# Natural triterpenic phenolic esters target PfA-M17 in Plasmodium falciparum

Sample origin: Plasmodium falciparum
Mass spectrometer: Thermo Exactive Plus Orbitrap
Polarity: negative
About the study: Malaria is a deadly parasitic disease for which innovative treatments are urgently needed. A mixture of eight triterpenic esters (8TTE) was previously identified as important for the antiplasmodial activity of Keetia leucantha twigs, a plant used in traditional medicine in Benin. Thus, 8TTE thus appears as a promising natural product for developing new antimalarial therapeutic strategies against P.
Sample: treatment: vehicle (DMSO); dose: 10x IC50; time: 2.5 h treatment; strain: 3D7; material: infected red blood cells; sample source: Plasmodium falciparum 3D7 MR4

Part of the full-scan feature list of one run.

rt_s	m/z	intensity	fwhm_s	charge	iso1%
6	116.928	7.5e5	3	-	-
8	96.969	1.3e6	12	-	-
11	116.928	7.3e5	6	-	-
15	116.928	8.3e5	6	-	-
16	96.969	1.3e6	4	-	-
20	155.001	7.7e5	3	-	-
21	155.001	8.3e5	4	-	-
22	96.969	1.3e6	5	-	-
25	116.928	8.6e5	3	-	-
26	96.969	1.2e6	4	-	-
29	96.969	1.3e6	3	-	-
33	96.969	1.3e6	9	-	-
34	116.928	9.5e5	10	-	-
37	116.928	9.7e5	3	-	-
38	96.969	1.2e6	3	-	-
45	96.969	1.3e6	11	-	-
45	155.001	8.6e5	27	-	-
46	116.928	1.1e6	15	-	-
48	202.026	2.8e6	5	1	15
49	176.980	6.5e5	4	1	4
49	343.036	3.1e6	4	1	29
49	96.969	9.8e5	4	-	-
49	236.991	8.6e5	4	1	4
51	169.047	7.3e5	2	-	-
51	284.028	4.5e5	5	1	32
51	142.019	3.7e6	2	-	-
51	365.030	2.7e6	7	1	11
51	447.033	2.3e6	6	1	16
51	529.035	7.5e5	5	1	18
55	141.013	1.0e6	6	-	-
55	119.034	5.3e5	21	-	-
56	141.014	1.0e6	7	-	-
58	143.020	1.6e6	7	-	-
58	158.988	5.0e5	6	-	-
58	141.028	4.4e5	3	1	6
61	119.034	6.0e5	5	-	-
62	169.047	9.8e5	11	-	-
62	158.988	7.5e5	5	-	-
63	140.970	5.1e5	3	-	-
66	174.956	5.5e5	14	-	-
68	201.024	1.3e6	6	-	-
68	141.062	9.7e5	6	-	-
68	140.998	5.6e5	13	-	-
68	223.013	6.1e5	14	-	-
68	140.778	5.3e5	6	-	-
68	305.012	5.2e5	3	-	-
68	141.031	4.5e5	5	-	-
68	140.996	4.5e5	5	-	-
69	463.007	4.4e5	25	-	-
70	169.047	1.4e6	8	-	-
72	764.023	8.5e5	13	-	-
72	145.097	6.9e5	13	-	-
72	141.028	1.4e6	5	-	-
72	223.023	7.5e5	6	-	-
72	305.029	6.3e5	14	-	-
72	723.022	6.2e5	13	2	57
72	141.061	5.3e5	3	-	-
73	797.038	1.8e6	22	1	24
73	140.970	1.4e6	3	1	6
73	223.013	8.9e5	9	-	-
73	227.100	8.1e5	9	1	11
73	141.032	7.3e5	5	-	-
73	141.254	4.5e5	3	-	-
73	158.988	2.3e6	7	-	-
73	251.050	5.9e5	22	-	-
74	169.047	1.9e6	6	-	-
74	140.778	9.3e5	5	-	-
74	127.001	5.4e5	9	-	-
74	731.009	4.5e6	13	1	20
74	154.061	2.1e6	2	-	-
74	634.036	1.8e6	12	1	23
74	772.010	6.8e5	13	1	33
74	756.036	4.9e5	13	2	67
75	582.977	2.6e6	8	1	18
75	500.975	2.5e6	9	-	-
75	418.972	2.4e6	8	1	11
75	664.980	2.3e6	9	1	17
75	336.969	2.0e6	7	1	10
75	746.983	1.4e6	10	1	25
76	239.076	1.8e6	2	-	-
76	131.045	7.4e5	2	-	-
76	254.967	4.4e5	5	-	-
76	348.064	1.3e6	3	1	12
76	141.020	1.2e6	6	-	-
76	141.010	1.0e6	7	-	-
76	141.025	9.6e5	7	-	-
76	430.066	8.5e5	3	-	-
76	512.069	5.1e5	3	-	-
76	364.038	4.5e5	2	-	-
77	236.064	3.8e6	4	-	-
77	102.056	3.2e6	3	1	4
77	141.019	2.4e6	4	-	-
77	173.103	2.1e6	4	1	7
77	170.043	2.0e6	2	1	13
77	266.061	1.6e6	3	1	11
77	255.106	9.7e5	4	1	13
77	318.067	8.9e5	3	1	10
77	186.037	3.9e6	3	1	6
77	156.027	2.6e6	2	-	-
77	213.048	2.6e6	3	1	7
77	201.024	1.5e6	3	1	7
77	309.067	1.4e6	2	-	-
77	252.045	1.1e6	2	-	-
77	268.040	9.0e5	2	-	-
77	334.048	8.0e5	2	-	-
77	238.030	7.4e5	3	-	-
77	391.069	7.3e5	2	-	-
77	295.051	7.2e5	2	-	-
77	320.032	5.9e5	3	-	-
77	350.043	5.1e5	3	-	-
77	416.051	5.1e5	2	-	-
77	113.035	4.8e5	2	-	-
77	377.054	4.7e5	2	-	-
78	88.040	4.5e6	2	1	4
78	401.096	4.4e6	2	1	10
78	321.079	2.3e6	2	1	11
78	200.053	1.9e6	2	1	5
78	263.096	1.7e6	2	-	-
78	483.098	1.6e6	2	-	-
78	155.001	1.3e6	2	-	-
78	335.067	1.2e6	3	1	10
78	180.058	7.5e5	2	-	-
78	217.002	6.3e5	3	-	-
78	212.053	5.1e5	2	-	-
78	417.070	4.6e5	2	-	-
78	325.124	4.6e6	3	1	11
78	130.050	3.7e6	2	1	5
78	89.024	1.9e6	2	-	-
78	405.141	1.9e6	3	1	15
78	348.119	1.7e6	2	1	13
78	161.045	1.6e6	3	-	-
78	311.108	1.5e6	3	1	10
78	364.114	1.4e6	2	1	14
78	334.124	1.2e6	2	-	-
78	127.051	1.1e6	3	-	-
78	143.034	1.1e6	2	-	-
78	113.024	1.0e6	2	-	-
78	113.035	1.0e6	3	-	-
78	378.130	8.5e5	3	-	-
78	391.125	7.8e5	2	-	-
78	334.104	6.9e5	2	-	-
78	579.173	5.9e5	2	-	-
78	282.118	5.4e5	2	-	-
79	298.113	4.3e6	2	1	10
79	333.078	1.9e6	5	1	9
79	119.034	1.8e6	3	-	-
79	392.159	9.9e5	3	1	18
79	214.048	5.5e5	4	-	-
79	513.143	4.6e5	4	-	-
80	369.143	2.2e6	5	1	12
80	735.268	7.8e5	5	1	30
80	185.092	5.1e5	5	-	-
80	238.088	2.0e6	8	-	-
80	243.081	1.0e6	2	-	-
80	713.286	8.6e5	5	1	31
81	89.024	2.3e6	2	1	5
81	215.103	4.7e5	6	1	12
81	237.190	7.5e5	5	1	9
81	237.063	7.4e5	5	1	10
81	237.115	6.6e5	3	-	-
81	237.074	6.4e5	7	1	7
82	119.034	2.3e6	12	1	5
82	180.059	1.5e6	5	1	3
82	237.082	8.2e5	7	-	-
82	237.067	5.4e5	3	-	-
82	161.045	2.2e6	10	1	6
82	113.024	1.4e6	4	-	-
82	143.034	1.3e6	9	1	8
82	477.174	1.3e6	7	1	16
82	658.253	1.1e6	7	1	24
82	101.024	9.7e5	5	-	-
82	237.106	6.6e5	7	-	-
82	149.045	5.5e5	6	-	-
82	616.206	5.4e5	6	1	24
82	359.118	4.5e5	7	1	19
82	236.992	4.4e5	5	-	-
83	422.141	1.3e6	9	1	12
83	180.059	1.3e6	10	1	3
83	130.061	1.1e6	2	1	5
83	419.168	7.4e5	7	-	-
83	131.034	5.9e5	13	1	7
83	600.218	4.8e5	6	1	25
83	561.174	4.7e5	10	-	-
84	320.074	2.3e6	9	-	-
84	310.124	5.5e5	5	1	13
84	368.159	4.8e5	6	1	20
85	130.061	1.3e6	5	1	4
85	458.179	6.4e5	7	1	19
85	328.126	6.2e5	10	1	13
85	281.029	5.9e5	14	-	-
85	149.045	5.3e5	3	-	-
85	244.082	4.3e5	14	1	11
85	313.127	5.0e5	6	1	10
86	272.089	6.4e5	15	-	-
86	243.082	2.7e6	14	-	-
86	323.076	1.5e6	14	-	-
86	215.032	8.6e5	13	-	-
87	118.050	2.1e6	6	-	-
87	297.121	8.7e5	6	1	11
87	425.144	7.3e5	13	1	13
87	387.143	4.5e5	6	1	15
88	104.035	7.3e5	3	-	-
88	294.118	2.4e6	6	1	13
89	154.061	6.6e5	15	-	-
89	400.091	5.7e5	16	-	-
89	149.045	5.3e5	8	1	7
89	116.928	4.6e5	10	-	-
90	196.058	7.1e5	11	-	-
90	142.019	7.0e5	3	-	-
93	324.081	1.3e6	11	1	9
93	401.096	4.8e5	12	-	-
94	222.014	1.8e6	11	-	-
95	116.071	2.1e6	2	-	-
97	497.184	4.8e5	7	1	20
98	415.182	4.7e6	7	1	19
98	296.134	1.8e6	6	1	12
99	299.136	1.3e6	7	1	11
99	255.131	2.4e6	5	1	10
99	117.074	1.3e6	7	1	3
99	376.151	5.7e5	7	1	14
100	271.021	7.6e5	9	1	8
100	214.048	4.8e5	8	1	9
101	128.071	1.7e6	2	-	-
101	280.076	1.5e6	9	1	10
101	211.000	1.0e6	9	1	7
101	362.079	5.2e5	9	-	-
103	267.131	4.4e5	5	1	11
105	174.956	6.8e5	22	-	-
106	210.074	4.4e6	4	1	10
106	292.077	1.2e6	7	1	11
106	374.079	5.2e5	7	1	15
110	156.990	2.5e6	22	-	-
111	169.047	5.6e5	20	-	-
111	469.027	5.4e5	14	1	15
111	305.022	4.4e6	18	1	10
111	387.025	1.6e6	15	1	11
111	168.066	1.6e6	4	-	-
111	173.092	6.9e5	4	1	8
112	402.998	4.4e5	14	-	-
114	96.969	7.3e5	25	-	-
114	238.993	6.3e5	26	1	9
115	168.066	2.6e6	4	1	8
115	320.995	8.4e5	18	-	-
115	174.956	6.5e5	9	-	-
117	156.990	2.6e6	14	-	-
118	148.043	8.9e5	2	1	12
120	96.969	7.3e5	5	-	-
121	96.969	7.7e5	5	-	-
123	312.049	1.1e6	7	1	10
123	409.098	1.1e6	19	1	13
123	319.075	5.5e5	5	1	12
123	388.119	6.1e5	19	-	-
126	116.928	1.4e6	29	-	-
126	149.046	6.0e5	4	-	-
128	253.085	4.6e6	4	1	9
128	335.088	7.2e5	5	1	11
133	96.969	8.4e5	4	-	-
134	387.116	4.4e6	19	-	-
136	96.969	9.0e5	4	-	-
143	116.928	1.6e6	3	-	-
145	116.928	1.6e6	18	-	-
145	217.002	1.5e6	31	-	-
145	96.969	9.1e5	42	-	-
145	178.972	4.8e5	49	-	-
146	201.025	5.1e5	41	1	8
147	130.087	6.1e5	2	-	-
150	333.048	9.3e5	5	1	11
151	294.092	8.6e5	17	1	12
152	226.074	7.8e5	4	-	-
152	213.093	6.6e5	11	1	4
152	228.063	5.7e5	7	1	8
152	188.045	4.4e5	9	1	8
154	261.181	1.4e6	6	1	13
154	436.238	4.8e5	6	1	21
155	87.045	4.6e6	6	-	-
159	174.956	1.1e6	62	1	2
162	87.045	4.4e6	6	-	-
164	150.041	1.5e6	5	1	6
165	226.074	9.6e5	4	-	-
165	233.077	5.1e5	9	-	-
165	228.063	4.5e5	11	-	-
166	283.162	3.9e6	6	1	13
167	253.085	4.3e6	8	1	10
167	261.181	2.1e6	6	1	14
168	226.074	1.1e6	6	1	8
168	203.066	1.4e6	8	1	10
168	246.072	6.6e5	8	1	10
169	87.045	4.7e6	5	-	-
169	333.142	1.9e6	8	1	15
169	311.160	1.9e6	6	1	18
171	116.928	2.1e6	12	-	-
171	383.121	2.0e6	6	1	18
171	361.139	1.6e6	6	1	22
171	219.061	1.5e6	8	1	7
171	276.053	6.1e5	8	1	10
171	201.123	8.2e5	6	1	12
173	262.068	1.9e6	8	1	12
175	146.045	2.6e6	2	-	-
175	87.045	4.5e6	5	1	5
176	135.031	1.6e6	2	-	-
176	87.045	4.5e6	8	1	5
176	128.035	9.7e5	2	-	-
176	155.001	5.7e5	9	-	-
178	228.048	2.1e6	3	1	9
178	250.030	4.4e5	5	1	8
179	217.033	6.3e5	5	1	8
179	160.935	5.6e5	15	-	-
179	168.027	9.7e5	6	1	6
179	174.956	7.7e5	20	-	-
180	116.928	2.2e6	8	-	-
180	304.065	7.3e5	5	1	12
181	337.061	8.7e5	13	1	13
181	116.928	2.2e6	4	-	-
182	87.045	4.3e6	5	-	-
183	146.032	6.4e5	3	-	-
183	96.969	4.8e5	4	-	-
184	146.037	7.2e5	3	-	-
185	331.053	5.2e5	21	1	17
185	244.021	1.1e6	25	-	-
186	130.087	9.8e5	4	-	-
186	484.114	4.7e5	22	1	20
188	141.016	1.4e6	5	-	-
189	135.031	1.4e6	3	-	-
189	316.083	1.1e6	21	-	-
189	245.970	9.0e5	14	-	-
189	130.087	5.0e5	3	-	-
190	243.097	3.2e6	10	1	12
190	145.794	7.0e5	6	1	8
191	147.042	1.1e6	11	1	9
191	141.017	7.7e5	3	-	-
192	102.056	3.0e6	7	1	5
193	146.042	4.0e6	6	-	-
193	146.094	8.4e5	9	1	9
193	146.053	1.1e6	5	-	-
193	145.997	9.4e5	5	1	8
193	146.058	5.7e5	4	1	11
193	119.034	5.3e5	26	-	-
194	146.048	3.3e6	5	-	-
194	146.032	1.4e6	3	-	-
194	146.059	8.6e5	3	1	8
194	146.069	6.9e5	3	-	-
194	102.056	2.1e6	3	-	-
194	146.053	8.9e5	2	1	7
195	146.021	5.8e5	10	-	-
196	116.928	1.7e6	17	-	-
196	129.038	1.0e6	6	-	-
196	147.042	1.1e6	9	-	-
198	87.045	3.9e6	2	-	-
198	398.116	9.2e5	10	1	17
198	130.087	5.7e5	6	-	-
198	146.057	5.5e5	3	-	-
200	141.016	2.6e6	5	1	4
201	87.045	4.1e6	3	-	-
201	373.208	1.2e6	8	1	20
202	96.969	5.4e5	4	-	-
203	87.045	4.2e6	2	-	-
203	141.016	3.2e6	2	-	-
204	87.045	4.0e6	3	-	-
205	148.049	7.5e5	6	-	-
205	146.042	5.2e5	4	1	6
205	87.045	3.9e6	2	-	-
205	128.035	3.4e6	5	-	-
205	228.048	2.3e6	16	1	8
205	168.027	1.0e6	17	1	6
205	130.087	6.0e5	25	-	-
207	141.016	4.5e6	3	-	-
207	116.928	1.4e6	4	-	-
208	174.956	7.5e5	27	1	2
209	87.045	4.1e6	2	-	-
210	87.045	4.3e6	4	-	-
210	250.030	5.2e5	15	-	-
211	87.045	4.4e6	2	-	-
212	116.928	1.3e6	10	-	-
212	155.001	7.3e5	24	1	3
212	87.045	4.3e6	4	-	-
214	132.030	1.0e6	2	-	-
214	156.990	5.1e5	21	1	5
215	223.019	7.5e5	15	1	7
215	87.045	4.6e6	2	-	-
215	217.002	1.7e6	19	1	7
215	96.969	7.5e5	26	-	-
215	201.025	5.3e5	14	1	13
216	87.045	4.7e6	2	-	-
217	237.087	1.0e6	6	1	12
218	87.045	4.6e6	4	-	-
218	119.034	4.4e5	28	-	-
218	137.040	7.0e5	3	-	-
218	88.040	6.3e5	3	-	-
221	87.045	3.9e6	2	-	-
221	88.040	1.6e6	3	-	-
223	87.045	4.1e6	4	-	-
223	214.032	2.0e6	18	1	7
223	88.040	2.0e6	2	1	4
223	114.019	4.8e5	3	-	-
225	137.040	2.7e6	6	-	-
225	88.040	2.6e6	4	1	3
225	250.092	6.8e5	14	1	10
226	115.003	1.8e6	6	-	-
227	87.045	3.7e6	2	-	-
227	292.059	6.2e5	6	-	-
